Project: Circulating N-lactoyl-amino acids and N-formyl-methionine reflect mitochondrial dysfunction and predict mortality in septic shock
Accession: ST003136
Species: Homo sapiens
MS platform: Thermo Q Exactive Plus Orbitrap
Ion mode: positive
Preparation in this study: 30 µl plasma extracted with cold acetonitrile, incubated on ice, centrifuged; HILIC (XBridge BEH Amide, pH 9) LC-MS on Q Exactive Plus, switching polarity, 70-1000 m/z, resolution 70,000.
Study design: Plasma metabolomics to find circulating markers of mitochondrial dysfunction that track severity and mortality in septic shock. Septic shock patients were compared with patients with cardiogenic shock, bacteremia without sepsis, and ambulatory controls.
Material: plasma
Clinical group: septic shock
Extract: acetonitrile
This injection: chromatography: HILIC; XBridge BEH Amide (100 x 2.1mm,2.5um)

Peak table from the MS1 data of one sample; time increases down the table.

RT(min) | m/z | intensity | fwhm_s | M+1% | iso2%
3.07 | 605.236 | 4.4e4 | 15 | - | -
3.07 | 107.967 | 3.5e4 | 10 | - | -
3.09 | 608.341 | 1.7e5 | 5 | - | -
3.09 | 305.197 | 1.7e5 | 10 | - | -
3.09 | 104.992 | 1.4e5 | 12 | - | -
3.09 | 308.183 | 6.8e4 | 9 | - | -
3.09 | 269.126 | 5.5e4 | 6 | - | -
3.09 | 286.188 | 5.5e4 | 9 | - | -
3.09 | 334.117 | 4.1e4 | 21 | - | -
3.11 | 175.002 | 4.5e5 | 5 | - | -
3.11 | 408.096 | 2.5e5 | 6 | - | -
3.11 | 528.161 | 1.5e5 | 5 | - | -
3.11 | 295.066 | 1.5e5 | 5 | - | -
3.11 | 586.359 | 9.4e4 | 6 | - | -
3.11 | 174.102 | 7.8e4 | 6 | - | -
3.11 | 181.009 | 6.8e4 | 5 | - | -
3.11 | 230.186 | 4.2e4 | 7 | - | -
3.13 | 125.071 | 1.5e5 | 33 | - | -
3.13 | 759.286 | 1.3e5 | 43 | - | -
3.13 | 273.084 | 1.1e5 | 5 | - | -
3.13 | 226.068 | 8.0e4 | 5 | - | -
3.13 | 384.167 | 7.7e4 | 12 | - | -
3.13 | 414.104 | 6.3e4 | 5 | - | -
3.13 | 495.288 | 5.8e4 | 15 | - | -
3.15 | 428.194 | 7.4e5 | 6 | 21 | -
3.15 | 190.050 | 6.1e5 | 26 | 12 | -
3.15 | 138.043 | 3.2e5 | 6 | - | -
3.15 | 138.055 | 3.1e5 | 7 | - | -
3.15 | 120.044 | 1.6e5 | 18 | - | -
3.15 | 257.149 | 1.4e5 | 13 | - | -
3.15 | 324.135 | 9.4e4 | 5 | - | -
3.15 | 195.099 | 9.1e4 | 4 | - | -
3.15 | 325.017 | 6.3e4 | 5 | - | -
3.15 | 144.065 | 5.2e4 | 9 | - | -
3.15 | 168.065 | 4.5e4 | 5 | - | -
3.15 | 111.092 | 3.3e4 | 55 | - | -
3.17 | 188.070 | 8.8e5 | 11 | 12 | -
3.17 | 563.379 | 5.8e5 | 6 | 42 | -
3.17 | 257.113 | 5.2e5 | 11 | - | -
3.17 | 80.948 | 4.4e5 | 13 | - | -
3.17 | 396.162 | 4.4e5 | 6 | - | -
3.17 | 439.173 | 3.7e5 | 14 | - | -
3.17 | 274.201 | 2.1e5 | 12 | - | -
3.17 | 96.922 | 1.8e5 | 14 | - | -
3.17 | 186.076 | 1.5e5 | 8 | - | -
3.17 | 82.945 | 1.4e5 | 7 | - | -
3.17 | 251.102 | 1.3e5 | 6 | - | -
3.17 | 285.191 | 1.2e5 | 7 | - | -
3.17 | 766.336 | 9.8e4 | 17 | - | -
3.17 | 111.055 | 9.5e4 | 58 | - | -
3.17 | 478.197 | 8.4e4 | 15 | - | -
3.17 | 490.207 | 6.0e4 | 23 | - | -
3.19 | 370.171 | 5.0e5 | 8 | - | -
3.19 | 245.076 | 3.1e5 | 7 | - | -
3.19 | 479.201 | 2.6e5 | 20 | - | -
3.19 | 193.163 | 2.2e5 | 5 | - | -
3.19 | 158.117 | 1.7e5 | 4 | - | -
3.19 | 360.202 | 1.6e5 | 6 | - | -
3.19 | 568.095 | 8.2e4 | 6 | - | -
3.21 | 152.022 | 2.6e5 | 12 | - | -
3.21 | 82.053 | 5.4e4 | 88 | - | -
3.23 | 114.081 | 6.3e5 | 9 | - | -
3.23 | 227.140 | 2.7e5 | 11 | - | -
3.25 | 227.113 | 9.0e5 | 9 | 15 | -
3.25 | 114.059 | 8.9e5 | 13 | - | -
3.25 | 227.116 | 7.7e5 | 11 | 17 | -
3.25 | 227.136 | 7.1e5 | 8 | - | -
3.25 | 114.075 | 6.2e5 | 12 | - | -
3.25 | 114.076 | 4.6e5 | 9 | - | -
3.25 | 258.108 | 2.4e5 | 12 | - | -
3.25 | 333.246 | 2.0e5 | 13 | - | -
3.26 | 114.048 | 8.7e5 | 7 | - | -
3.26 | 86.071 | 4.0e5 | 6 | - | -
3.26 | 100.076 | 2.7e5 | 17 | - | -
3.26 | 155.092 | 1.7e5 | 12 | - | -
3.26 | 400.197 | 1.0e5 | 13 | - | -
3.26 | 603.265 | 8.3e4 | 11 | - | -
3.26 | 72.044 | 8.1e4 | 15 | - | -
3.28 | 112.050 | 9.3e5 | 13 | - | -
3.28 | 371.166 | 4.6e5 | 9 | - | -
3.28 | 71.048 | 1.3e5 | 9 | - | -
3.30 | 279.131 | 3.6e5 | 7 | - | -
3.30 | 99.043 | 2.6e5 | 12 | - | -
3.30 | 302.196 | 2.2e5 | 11 | - | -
3.30 | 454.292 | 2.0e5 | 12 | - | -
3.30 | 102.066 | 9.9e4 | 18 | - | -
3.30 | 208.072 | 8.5e4 | 13 | - | -
3.32 | 101.017 | 4.7e5 | 15 | - | -
3.32 | 547.304 | 4.6e5 | 12 | 29 | -
3.32 | 330.227 | 2.6e5 | 9 | - | -
3.32 | 765.333 | 2.5e5 | 6 | - | -
3.32 | 284.185 | 2.4e5 | 12 | - | -
3.34 | 475.171 | 1.8e5 | 13 | - | -
3.34 | 449.336 | 1.4e5 | 11 | - | -
3.34 | 426.190 | 6.4e4 | 7 | - | -
3.36 | 114.052 | 6.5e5 | 15 | - | -
3.36 | 285.123 | 2.5e5 | 12 | - | -
3.36 | 127.123 | 1.8e5 | 5 | - | -
3.36 | 530.277 | 9.2e4 | 10 | - | -
3.36 | 872.075 | 7.4e4 | 5 | - | -
3.36 | 416.305 | 5.8e4 | 4 | - | -
3.38 | 312.129 | 7.6e5 | 11 | 14 | -
3.38 | 287.139 | 2.7e5 | 11 | 29 | -
3.38 | 272.185 | 1.2e5 | 11 | - | -
3.38 | 167.069 | 9.4e4 | 7 | - | -
3.38 | 761.586 | 7.3e4 | 15 | - | -
3.38 | 343.141 | 7.1e4 | 7 | - | -
3.40 | 326.114 | 3.1e5 | 8 | - | -
3.40 | 167.045 | 2.5e5 | 10 | - | -
3.40 | 133.049 | 1.7e5 | 9 | - | -
3.40 | 168.053 | 7.0e4 | 5 | - | -
3.40 | 243.127 | 4.7e4 | 6 | - | -
3.40 | 331.231 | 4.2e4 | 9 | - | -
3.42 | 142.086 | 6.2e5 | 11 | - | -
3.42 | 427.166 | 6.1e5 | 7 | 20 | 36
3.42 | 180.088 | 2.7e5 | 11 | - | -
3.42 | 211.071 | 1.4e5 | 9 | - | -
3.42 | 269.074 | 7.6e4 | 6 | - | -
3.42 | 114.128 | 5.4e4 | 5 | - | -
3.42 | 127.087 | 5.2e4 | 39 | - | -
3.42 | 318.227 | 4.6e4 | 10 | - | -
3.42 | 811.603 | 3.5e4 | 7 | - | -
3.44 | 80.049 | 4.6e5 | 38 | - | -
3.44 | 88.076 | 4.4e5 | 62 | - | -
3.44 | 101.017 | 4.2e5 | 20 | - | -
3.44 | 229.082 | 3.2e5 | 9 | - | -
3.44 | 257.149 | 3.1e5 | 11 | 16 | -
3.44 | 181.061 | 1.9e5 | 10 | - | -
3.44 | 156.077 | 1.5e5 | 9 | - | -
3.44 | 152.057 | 1.1e5 | 7 | - | -
3.44 | 157.061 | 1.1e5 | 10 | - | -
3.44 | 97.028 | 1.0e5 | 9 | - | -
3.44 | 175.053 | 8.8e4 | 9 | - | -
3.44 | 433.160 | 6.8e4 | 9 | - | -
3.44 | 164.057 | 6.4e4 | 9 | - | -
3.44 | 138.074 | 5.9e4 | 39 | - | -
3.44 | 240.071 | 5.7e4 | 16 | - | -
3.44 | 160.133 | 5.4e4 | 12 | - | -
3.44 | 585.269 | 5.4e4 | 9 | - | -
3.44 | 87.055 | 5.0e4 | 41 | - | -
3.44 | 201.087 | 4.3e4 | 5 | - | -
3.44 | 154.086 | 4.1e4 | 14 | - | -
3.44 | 351.066 | 4.0e4 | 6 | - | -
3.44 | 535.196 | 3.5e4 | 9 | - | -
3.44 | 286.126 | 3.4e4 | 7 | - | -
3.46 | 139.050 | 2.2e5 | 10 | - | -
3.46 | 111.055 | 1.4e5 | 69 | - | -
3.46 | 251.102 | 1.1e5 | 9 | - | -
3.46 | 176.128 | 8.3e4 | 5 | - | -
3.46 | 159.051 | 6.4e4 | 9 | - | -
3.46 | 122.023 | 6.3e4 | 7 | - | -
3.46 | 329.114 | 4.8e4 | 9 | - | -
3.46 | 254.117 | 3.9e4 | 7 | - | -
3.48 | 116.107 | 6.0e5 | 6 | - | -
3.48 | 125.163 | 3.3e5 | 5 | - | -
3.48 | 127.073 | 2.1e5 | 10 | - | -
3.48 | 179.147 | 1.2e5 | 5 | - | -
3.48 | 224.128 | 9.6e4 | 12 | - | -
3.51 | 259.092 | 1.5e5 | 10 | - | -
3.51 | 122.096 | 1.2e5 | 14 | - | -
3.51 | 223.071 | 4.9e4 | 7 | - | -
3.51 | 138.066 | 3.6e4 | 16 | - | -
3.51 | 128.143 | 3.4e4 | 5 | - | -
3.53 | 199.082 | 5.6e4 | 9 | - | -
3.53 | 285.026 | 5.5e4 | 10 | - | -
3.53 | 361.273 | 4.8e4 | 11 | - | -
3.53 | 370.160 | 4.4e4 | 11 | - | -
3.53 | 115.021 | 3.5e4 | 6 | - | -
3.55 | 163.042 | 9.3e5 | 10 | 6 | 4
3.55 | 126.066 | 7.1e5 | 7 | 4 | -
3.55 | 312.172 | 2.7e5 | 6 | - | -
3.55 | 154.072 | 2.2e5 | 10 | - | -
3.55 | 133.032 | 2.1e5 | 10 | - | -
3.55 | 603.292 | 2.0e5 | 5 | - | -
3.55 | 258.170 | 1.7e5 | 11 | - | -
3.55 | 102.128 | 1.5e5 | 7 | - | -
3.55 | 621.303 | 1.3e5 | 5 | - | -
3.55 | 79.006 | 9.3e4 | 16 | - | -
3.55 | 79.450 | 9.1e4 | 14 | - | -
3.55 | 377.145 | 6.6e4 | 9 | - | -
3.55 | 88.063 | 6.2e4 | 21 | - | -
3.55 | 583.323 | 5.8e4 | 9 | - | -
3.55 | 99.044 | 5.6e4 | 22 | - | -
3.55 | 207.049 | 5.2e4 | 9 | - | -
3.55 | 211.117 | 4.9e4 | 14 | - | -
3.55 | 182.052 | 4.0e4 | 7 | - | -
3.55 | 601.334 | 3.8e4 | 7 | - | -
3.55 | 638.329 | 3.8e4 | 10 | - | -
3.55 | 277.078 | 3.8e4 | 7 | - | -
3.55 | 103.021 | 3.3e4 | 6 | - | -
3.57 | 298.114 | 4.1e5 | 10 | 12 | -
3.57 | 583.255 | 2.4e5 | 6 | 33 | -
3.57 | 158.118 | 1.2e5 | 10 | - | -
3.57 | 579.293 | 1.1e5 | 6 | - | -
3.57 | 597.303 | 7.2e4 | 5 | - | -
3.57 | 244.093 | 6.4e4 | 9 | - | -
3.57 | 240.159 | 5.6e4 | 5 | - | -
3.57 | 871.076 | 4.9e4 | 18 | - | -
3.57 | 876.070 | 4.4e4 | 21 | - | -
3.59 | 324.135 | 1.8e5 | 16 | 17 | -
3.61 | 227.175 | 6.3e5 | 7 | 14 | -
3.61 | 112.051 | 4.6e5 | 10 | - | -
3.61 | 182.067 | 2.5e5 | 9 | - | -
3.61 | 485.268 | 2.3e5 | 6 | 22 | -
3.61 | 312.136 | 1.9e5 | 11 | - | -
3.61 | 197.128 | 1.1e5 | 9 | - | -
3.61 | 169.133 | 9.1e4 | 9 | - | -
3.61 | 111.092 | 5.0e4 | 18 | - | -
3.61 | 127.075 | 4.3e4 | 36 | - | -
3.63 | 245.149 | 8.7e5 | 6 | 12 | -
3.63 | 144.065 | 4.1e5 | 26 | - | -
3.63 | 91.054 | 3.0e5 | 12 | - | -
3.63 | 192.069 | 2.5e5 | 16 | - | -
3.63 | 589.302 | 2.3e5 | 9 | 43 | -
3.63 | 528.262 | 1.5e5 | 9 | 27 | -
3.63 | 303.170 | 1.5e5 | 10 | 27 | -
3.63 | 259.104 | 1.3e5 | 7 | - | -
3.63 | 339.048 | 1.3e5 | 15 | - | -
3.63 | 160.076 | 1.1e5 | 5 | - | -
3.63 | 160.043 | 1.1e5 | 22 | - | -
3.63 | 230.046 | 1.1e5 | 20 | - | -
3.63 | 150.058 | 1.0e5 | 14 | - | -
3.63 | 427.166 | 9.9e4 | 7 | - | -
3.63 | 509.335 | 6.8e4 | 5 | - | -
3.63 | 167.091 | 6.5e4 | 9 | - | -
3.63 | 614.390 | 5.5e4 | 7 | - | -
3.63 | 626.214 | 5.3e4 | 5 | - | -
3.63 | 101.060 | 4.9e4 | 28 | - | -
3.63 | 587.286 | 4.2e4 | 5 | - | -
3.63 | 174.058 | 4.2e4 | 12 | - | -
3.63 | 129.102 | 3.6e4 | 31 | - | -
3.63 | 117.066 | 3.5e4 | 37 | - | -
3.63 | 335.160 | 3.5e4 | 12 | - | -
3.65 | 464.191 | 9.3e5 | 7 | 22 | -
3.65 | 342.044 | 8.8e5 | 21 | - | -
3.65 | 454.292 | 8.6e5 | 6 | 28 | -
3.65 | 177.043 | 7.8e5 | 21 | - | -
3.65 | 393.050 | 7.7e5 | 20 | - | -
3.65 | 530.278 | 5.0e5 | 6 | 31 | -
3.65 | 395.047 | 4.2e5 | 21 | - | -
3.65 | 307.068 | 4.1e5 | 6 | - | -
3.65 | 450.321 | 3.9e5 | 6 | 27 | -
3.65 | 389.056 | 3.4e5 | 21 | - | -
3.65 | 478.197 | 2.4e5 | 7 | - | -
3.65 | 344.041 | 2.0e5 | 21 | - | -
3.65 | 458.347 | 1.6e5 | 5 | - | -
3.65 | 332.243 | 1.5e5 | 9 | - | -
3.65 | 147.065 | 1.3e5 | 12 | - | -
3.65 | 512.267 | 1.3e5 | 7 | 28 | -
3.65 | 467.348 | 1.2e5 | 5 | - | -
3.65 | 301.139 | 1.0e5 | 9 | - | -
3.65 | 574.241 | 1.0e5 | 12 | - | -
3.65 | 555.055 | 1.0e5 | 17 | - | -
3.65 | 445.053 | 8.8e4 | 16 | - | -
3.65 | 337.050 | 8.7e4 | 17 | - | -
3.65 | 341.044 | 8.0e4 | 21 | - | -
3.65 | 111.044 | 8.0e4 | 17 | - | -
3.65 | 129.055 | 7.9e4 | 15 | - | -
3.65 | 107.049 | 7.8e4 | 6 | - | -
3.65 | 315.134 | 7.7e4 | 23 | - | -
3.65 | 339.268 | 7.5e4 | 5 | - | -
3.65 | 83.049 | 7.5e4 | 18 | - | -
3.65 | 470.266 | 7.5e4 | 5 | - | -
3.65 | 552.260 | 5.6e4 | 5 | - | -
3.65 | 104.053 | 4.6e4 | 20 | - | -
3.65 | 344.243 | 4.2e4 | 9 | - | -
3.65 | 392.050 | 4.1e4 | 18 | - | -
3.65 | 345.002 | 3.9e4 | 20 | - | -
3.65 | 394.047 | 3.8e4 | 20 | - | -
3.65 | 199.144 | 3.6e4 | 6 | - | -
3.65 | 131.081 | 3.5e4 | 39 | - | -
3.67 | 391.053 | 8.8e5 | 20 | - | -
3.67 | 449.337 | 8.1e5 | 7 | 31 | -
3.67 | 179.040 | 7.6e5 | 21 | - | -
3.67 | 207.113 | 6.3e5 | 8 | 12 | -
3.67 | 100.050 | 5.3e5 | 8 | - | -
3.67 | 707.075 | 3.4e5 | 27 | - | -
3.67 | 630.421 | 1.8e5 | 8 | 43 | -
3.67 | 383.330 | 1.8e5 | 12 | 32 | -
3.67 | 158.154 | 1.8e5 | 6 | - | -
3.67 | 551.061 | 1.7e5 | 17 | - | -
3.67 | 232.043 | 1.3e5 | 26 | - | -
3.67 | 219.076 | 1.1e5 | 7 | - | -
3.67 | 452.044 | 1.0e5 | 16 | - | -
3.67 | 159.076 | 1.0e5 | 18 | - | -
3.67 | 100.039 | 8.0e4 | 24 | - | -
3.67 | 226.107 | 7.2e4 | 7 | - | -
3.67 | 723.052 | 6.3e4 | 20 | - | -
3.67 | 180.065 | 5.4e4 | 18 | - | -
3.67 | 81.070 | 5.0e4 | 24 | - | -
3.67 | 312.547 | 4.9e4 | 16 | - | -
3.67 | 163.133 | 4.4e4 | 18 | - | -
3.67 | 93.070 | 4.3e4 | 11 | - | -
3.67 | 613.394 | 4.0e4 | 10 | - | -
3.67 | 183.035 | 3.6e4 | 16 | - | -
3.67 | 819.072 | 3.5e4 | 20 | - | -
3.67 | 870.078 | 3.4e4 | 12 | - | -
3.67 | 443.057 | 3.3e4 | 7 | - | -
3.69 | 129.066 | 7.3e5 | 6 | - | -
3.69 | 147.076 | 5.8e5 | 6 | - | -
3.69 | 283.050 | 3.8e5 | 21 | - | -
3.69 | 552.059 | 2.8e5 | 18 | - | -
3.69 | 319.165 | 2.4e5 | 7 | 22 | -
3.69 | 295.129 | 2.4e5 | 7 | - | -
3.69 | 113.107 | 2.0e5 | 6 | - | -
3.69 | 166.086 | 2.0e5 | 7 | - | -
3.69 | 76.039 | 1.9e5 | 17 | - | -
3.69 | 605.061 | 1.6e5 | 18 | 33 | 73
3.69 | 397.044 | 1.5e5 | 20 | - | -
3.69 | 128.045 | 1.5e5 | 16 | - | -
3.69 | 658.066 | 1.4e5 | 12 | - | -
3.69 | 341.247 | 1.2e5 | 6 | - | -
3.69 | 556.053 | 1.2e5 | 10 | - | -
3.69 | 359.257 | 1.2e5 | 6 | - | -
3.69 | 120.081 | 1.1e5 | 8 | - | -
3.69 | 148.043 | 1.0e5 | 10 | - | -
3.69 | 219.113 | 9.4e4 | 7 | - | -
3.69 | 92.057 | 8.3e4 | 7 | - | -
3.69 | 150.055 | 8.3e4 | 7 | - | -
3.69 | 874.073 | 7.8e4 | 23 | - | -
3.69 | 875.071 | 7.2e4 | 20 | - | -
3.69 | 873.074 | 7.1e4 | 21 | - | -
3.69 | 656.068 | 6.7e4 | 15 | - | -
3.69 | 145.032 | 6.1e4 | 10 | - | -
3.69 | 202.053 | 5.5e4 | 8 | - | -
3.69 | 145.069 | 4.7e4 | 16 | - | -
3.69 | 401.341 | 4.3e4 | 7 | - | -
3.69 | 95.024 | 4.1e4 | 33 | - | -
3.69 | 105.034 | 4.1e4 | 17 | - | -
3.69 | 596.224 | 3.8e4 | 7 | - | -
3.69 | 559.363 | 3.8e4 | 6 | - | -
3.69 | 112.076 | 3.5e4 | 18 | - | -
3.71 | 499.056 | 9.0e5 | 16 | - | -
3.71 | 74.096 | 8.6e5 | 6 | - | -
3.71 | 501.053 | 6.8e5 | 15 | - | -
3.71 | 285.047 | 6.5e5 | 21 | - | -
3.71 | 497.059 | 6.5e5 | 17 | - | -
3.71 | 456.332 | 6.0e5 | 6 | 35 | -
3.71 | 247.108 | 5.9e5 | 6 | 15 | -
3.71 | 442.059 | 5.3e5 | 18 | - | -
3.71 | 136.076 | 4.6e5 | 6 | - | -
3.71 | 287.044 | 4.0e5 | 21 | - | -
3.71 | 450.047 | 3.8e5 | 17 | - | -
3.71 | 412.305 | 3.5e5 | 6 | 26 | -
3.71 | 503.050 | 3.5e5 | 13 | - | -
3.71 | 127.050 | 3.0e5 | 13 | - | -
3.71 | 554.056 | 2.8e5 | 16 | - | -
3.71 | 553.058 | 2.7e5 | 16 | - | -
3.71 | 83.060 | 2.5e5 | 29 | - | -
3.71 | 266.115 | 2.5e5 | 6 | - | -
3.71 | 181.037 | 2.4e5 | 22 | - | -
3.71 | 721.054 | 2.2e5 | 23 | - | -
3.71 | 495.062 | 2.2e5 | 17 | - | -
3.71 | 79.228 | 1.8e5 | 21 | - | -
3.71 | 660.063 | 1.7e5 | 10 | - | -
3.71 | 124.039 | 1.7e5 | 24 | - | -
3.71 | 134.060 | 1.6e5 | 6 | - | -
3.71 | 550.062 | 1.5e5 | 15 | - | -
3.71 | 289.041 | 1.5e5 | 21 | - | -
3.71 | 101.071 | 1.4e5 | 21 | - | -
3.71 | 171.076 | 1.4e5 | 7 | - | -
3.71 | 79.006 | 1.4e5 | 8 | - | -
3.71 | 79.450 | 1.3e5 | 10 | - | -
3.71 | 152.071 | 1.2e5 | 34 | - | -
3.71 | 662.060 | 1.2e5 | 16 | - | -
3.71 | 98.060 | 1.1e5 | 23 | - | -
3.71 | 447.050 | 1.0e5 | 20 | - | -
3.71 | 505.047 | 9.7e4 | 15 | - | -
3.71 | 603.064 | 8.0e4 | 23 | - | -
3.71 | 79.672 | 6.9e4 | 20 | - | -
3.71 | 234.040 | 6.8e4 | 20 | - | -
3.71 | 319.129 | 6.6e4 | 8 | - | -
3.71 | 78.784 | 6.4e4 | 23 | - | -
3.71 | 271.226 | 6.1e4 | 20 | - | -
3.71 | 419.551 | 5.7e4 | 18 | - | -
3.71 | 459.252 | 5.6e4 | 7 | - | -
3.71 | 664.057 | 5.4e4 | 15 | - | -
3.71 | 90.055 | 5.3e4 | 34 | - | -
3.71 | 272.185 | 5.2e4 | 8 | - | -
3.71 | 198.043 | 4.6e4 | 6 | - | -
3.71 | 126.128 | 4.6e4 | 5 | - | -
3.71 | 420.550 | 4.3e4 | 11 | - | -
3.71 | 611.053 | 4.2e4 | 18 | - | -
3.71 | 297.242 | 3.9e4 | 15 | - | -
3.71 | 196.067 | 3.6e4 | 21 | - | -
3.73 | 649.322 | 2.2e5 | 10 | 46 | -
3.73 | 153.041 | 2.0e5 | 12 | - | -
3.73 | 126.022 | 1.5e5 | 6 | - | -
3.73 | 224.091 | 1.4e5 | 5 | - | -
3.73 | 414.169 | 1.4e5 | 8 | - | -
3.73 | 593.333 | 1.3e5 | 8 | - | -
3.73 | 168.065 | 9.4e4 | 10 | - | -
3.73 | 141.066 | 8.0e4 | 24 | - | -
3.73 | 609.055 | 7.9e4 | 13 | - | -
3.73 | 108.081 | 6.5e4 | 7 | - | -
3.73 | 184.097 | 4.8e4 | 7 | - | -
3.73 | 418.553 | 4.7e4 | 17 | - | -
3.73 | 449.047 | 4.3e4 | 16 | - | -
3.73 | 154.050 | 4.1e4 | 11 | - | -
3.73 | 95.060 | 3.7e4 | 38 | - | -
